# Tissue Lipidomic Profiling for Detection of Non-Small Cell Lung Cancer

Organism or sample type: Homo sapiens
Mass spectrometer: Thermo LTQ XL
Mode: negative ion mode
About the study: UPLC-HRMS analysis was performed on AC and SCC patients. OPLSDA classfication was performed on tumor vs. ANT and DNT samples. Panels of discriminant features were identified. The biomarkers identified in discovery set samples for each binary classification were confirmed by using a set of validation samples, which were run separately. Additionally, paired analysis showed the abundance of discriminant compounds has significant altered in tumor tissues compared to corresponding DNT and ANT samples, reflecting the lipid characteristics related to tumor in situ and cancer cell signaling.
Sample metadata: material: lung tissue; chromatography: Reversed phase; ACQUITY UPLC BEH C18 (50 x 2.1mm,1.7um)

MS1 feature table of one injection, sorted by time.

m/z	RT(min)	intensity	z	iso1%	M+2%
766.538	8.53	2.8e7	1	49	13
716.522	8.53	8.9e6	1	45	13
777.556	8.54	3.1e6	-	-	-
762.564	8.62	3.2e6	1	44	-
775.548	8.66	2.2e7	1	49	-
838.596	8.68	9.8e5	1	58	-
762.528	8.68	8.3e5	-	-	-
792.576	8.72	1.0e6	1	56	19
788.545	8.74	8.8e7	-	-	-
790.550	8.74	1.2e7	-	-	-
856.605	8.74	3.6e6	1	50	-
118.003	8.74	1.2e6	-	-	-
145.998	8.76	7.7e5	-	-	-
789.547	8.81	4.0e7	-	-	-
774.543	8.81	4.8e6	-	-	-
791.553	8.81	2.3e6	-	-	-
818.590	8.83	1.2e6	1	52	16
742.538	8.93	1.9e7	1	49	12
764.580	8.93	3.9e6	1	44	-
814.559	8.93	3.0e6	1	50	-
802.559	8.95	1.8e6	-	-	-
112.984	8.95	7.3e5	-	-	-
790.595	9.02	5.1e6	1	47	-
930.658	9.02	1.7e6	1	64	19
840.612	9.04	2.2e6	1	53	15
803.561	9.04	8.2e5	-	-	-
118.003	9.18	9.5e5	-	-	-
112.984	9.26	8.6e5	1	4	-
191.018	9.27	7.3e5	-	-	-
882.622	9.33	1.1e6	-	-	-
792.552	9.41	1.1e6	-	-	-
816.611	9.47	1.0e6	1	53	-
768.553	9.53	3.8e6	1	46	14
753.557	9.53	1.6e6	-	-	-
674.512	9.53	9.0e5	1	45	-
750.544	9.60	6.2e7	1	47	13
700.528	9.62	2.6e7	1	45	11
775.950	9.66	7.0e5	-	-	-
145.998	9.68	6.7e5	-	-	-
112.984	9.74	8.6e5	-	-	-
772.549	9.76	1.5e6	1	39	-
610.541	9.83	4.7e6	1	41	-
806.590	9.89	1.1e7	1	47	14
803.627	9.97	5.4e6	1	49	15
726.543	9.99	7.1e6	1	45	13
118.003	9.99	1.1e6	-	-	-
678.528	9.99	7.5e5	1	46	-
145.998	10.01	7.6e5	-	-	-
832.606	10.06	2.3e7	1	50	14
636.556	10.06	1.0e6	1	40	10
794.569	10.10	4.2e6	1	53	15
124.998	10.10	9.0e5	1	6	-
855.658	10.12	9.5e6	1	55	17
774.566	10.12	9.2e5	-	-	-
829.643	10.14	2.4e6	-	-	-
830.646	10.20	1.2e6	1	28	-
688.587	10.22	6.5e5	1	52	-
858.622	10.28	8.1e5	1	56	17
145.998	10.35	6.5e5	-	-	-
124.998	10.55	7.6e5	-	-	-
609.557	10.55	7.2e5	1	33	7
112.984	10.57	1.2e6	-	-	-
112.984	10.65	1.2e6	-	-	-
714.543	10.76	7.5e5	1	48	12
744.554	10.88	2.0e7	1	46	12
842.590	11.02	4.4e6	1	52	-
112.984	11.02	1.0e6	-	-	-
770.569	11.06	7.9e5	-	-	-
818.582	11.10	7.8e5	1	25	-
816.575	11.15	5.4e6	1	50	-
875.684	11.27	1.0e6	-	-	-
868.606	11.27	6.8e5	-	-	-
778.575	11.29	7.4e6	1	50	-
145.998	11.33	6.5e5	-	-	-
661.556	11.49	2.3e6	1	47	13
843.657	11.51	8.2e5	1	51	16
792.611	11.57	9.5e5	1	46	13
112.984	11.98	1.4e6	-	-	-
702.543	12.04	7.3e5	1	41	-
728.559	12.22	8.6e6	1	47	-
112.984	12.39	1.4e6	-	-	-
112.984	12.51	1.5e6	-	-	-
776.958	12.51	6.9e5	2	98	-
112.984	12.57	1.3e6	-	-	-
124.998	12.61	1.3e6	-	-	-
857.675	12.63	3.3e7	1	54	-
112.984	12.65	1.5e6	-	-	-
754.574	12.74	1.2e6	1	50	-
706.559	12.84	1.6e6	1	41	-
638.572	12.86	2.7e6	1	43	10
124.998	12.86	1.3e6	-	-	-
112.984	12.88	1.6e6	-	-	-
758.590	13.01	5.2e6	1	50	13
112.984	13.01	1.6e6	-	-	-
707.594	13.03	7.9e5	-	-	-
680.574	13.08	1.2e6	1	68	-
732.575	13.12	1.9e6	1	44	13
690.603	13.23	1.2e7	1	49	-
664.588	13.23	4.5e6	1	47	11
883.690	13.31	1.0e6	1	58	-
